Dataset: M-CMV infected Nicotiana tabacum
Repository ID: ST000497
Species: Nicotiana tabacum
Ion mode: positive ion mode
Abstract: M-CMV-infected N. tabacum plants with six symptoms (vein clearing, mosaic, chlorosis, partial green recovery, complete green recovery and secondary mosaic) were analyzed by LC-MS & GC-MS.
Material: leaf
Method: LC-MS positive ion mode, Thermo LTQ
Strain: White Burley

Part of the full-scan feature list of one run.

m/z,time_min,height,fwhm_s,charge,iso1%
154.9,0.02,3.0e5,2,-,-
136.9,0.02,2.0e5,2,-,-
146.2,0.54,5.9e5,5,1,17
121.0,0.54,3.6e5,5,-,-
234.0,0.54,1.9e5,4,-,-
180.1,0.54,1.2e5,5,-,-
184.2,0.54,9.5e4,3,-,-
135.0,0.54,8.9e4,5,-,-
250.7,0.54,8.0e4,4,-,-
122.9,0.55,5.9e6,5,1,15
150.9,0.55,2.5e6,5,1,20
136.8,0.55,1.3e6,5,-,-
218.8,0.55,1.1e6,5,-,-
138.2,0.55,7.2e5,4,-,-
164.8,0.55,5.1e5,5,-,-
219.9,0.55,3.5e5,5,-,-
119.0,0.55,3.2e5,5,-,-
184.7,0.55,2.0e5,5,-,-
156.7,0.55,1.2e5,4,-,-
138.9,0.55,1.4e6,5,1,2
104.9,0.55,7.7e5,5,1,14
232.8,0.55,2.8e5,5,-,-
178.9,0.55,1.6e5,4,-,-
194.9,0.55,1.6e5,5,1,10
246.9,0.55,1.0e5,5,-,-
220.9,0.56,3.5e5,5,1,21
133.0,0.56,2.2e5,5,-,-
148.9,0.56,2.1e5,4,-,-
120.2,0.56,1.1e5,3,-,-
262.8,0.56,7.7e4,4,-,-
166.8,0.57,1.4e6,5,-,-
234.8,0.57,4.5e5,5,1,20
89.1,0.57,3.2e5,5,-,-
180.8,0.57,2.4e5,4,-,-
248.9,0.57,1.0e5,5,-,-
321.0,0.60,1.7e5,2,-,-
404.8,0.60,7.9e4,2,1,26
710.5,0.62,1.3e5,4,1,25
290.9,0.62,9.5e5,2,-,-
206.9,0.62,8.4e5,2,1,3
168.8,0.62,7.5e5,2,-,-
542.7,0.62,6.0e5,2,1,10
374.8,0.62,4.8e5,2,-,-
458.7,0.62,4.1e5,2,1,7
544.7,0.62,3.1e5,2,-,-
626.7,0.62,1.9e5,1,1,22
460.8,0.62,1.8e5,2,1,7
376.8,0.62,1.7e5,2,1,5
628.7,0.62,1.4e5,2,1,15
712.5,0.62,1.1e5,1,-,-
796.6,0.62,9.6e4,2,1,28
112.0,0.62,8.7e4,4,-,-
526.8,0.62,8.2e4,3,-,-
794.5,0.62,8.1e4,2,1,55
546.8,0.62,8.0e4,2,-,-
104.0,0.64,6.4e6,1,1,5
171.0,0.64,5.5e5,1,1,15
252.9,0.64,5.1e5,2,-,-
219.1,0.64,3.5e5,1,1,6
175.2,0.64,2.4e5,1,-,-
133.1,0.65,2.6e6,1,-,-
225.1,0.65,2.4e6,1,1,12
304.2,0.65,3.8e5,1,1,17
185.1,0.65,2.1e5,1,-,-
265.1,0.65,1.6e5,2,1,24
243.2,0.65,1.3e5,1,-,-
118.1,0.65,1.0e5,2,-,-
263.2,0.65,9.4e4,1,-,-
147.1,0.65,7.7e6,1,-,-
134.0,0.65,1.3e6,1,1,5
292.9,0.65,8.2e5,1,1,12
90.0,0.65,3.9e5,1,-,-
184.1,0.65,3.2e5,1,-,-
279.1,0.65,2.1e5,1,-,-
292.2,0.65,1.2e5,4,-,-
120.0,0.67,9.5e5,3,1,6
202.0,0.67,2.1e5,3,1,16
307.1,0.67,1.6e5,2,-,-
291.1,0.67,8.9e4,2,-,-
148.1,0.68,2.5e6,3,1,7
170.0,0.68,4.7e5,2,-,-
204.2,0.68,2.3e5,3,-,-
339.3,0.68,1.9e5,2,1,13
357.2,0.68,1.4e5,2,1,21
334.9,0.68,9.9e4,2,-,-
350.1,0.68,9.5e4,2,1,16
187.2,0.68,9.0e4,3,-,-
188.0,0.68,8.3e4,3,-,-
205.2,0.69,1.1e6,3,1,8
332.2,0.69,1.1e5,3,1,29
169.1,0.69,3.6e5,2,-,-
145.0,0.69,2.4e5,2,-,-
176.2,0.69,2.4e5,2,-,-
181.0,0.69,1.0e5,5,-,-
198.0,0.70,1.9e6,3,1,8
163.0,0.70,4.8e5,3,1,9
309.2,0.70,2.6e5,2,-,-
325.1,0.70,2.4e5,2,1,14
180.1,0.70,1.7e5,4,-,-
177.1,0.70,1.1e5,2,1,13
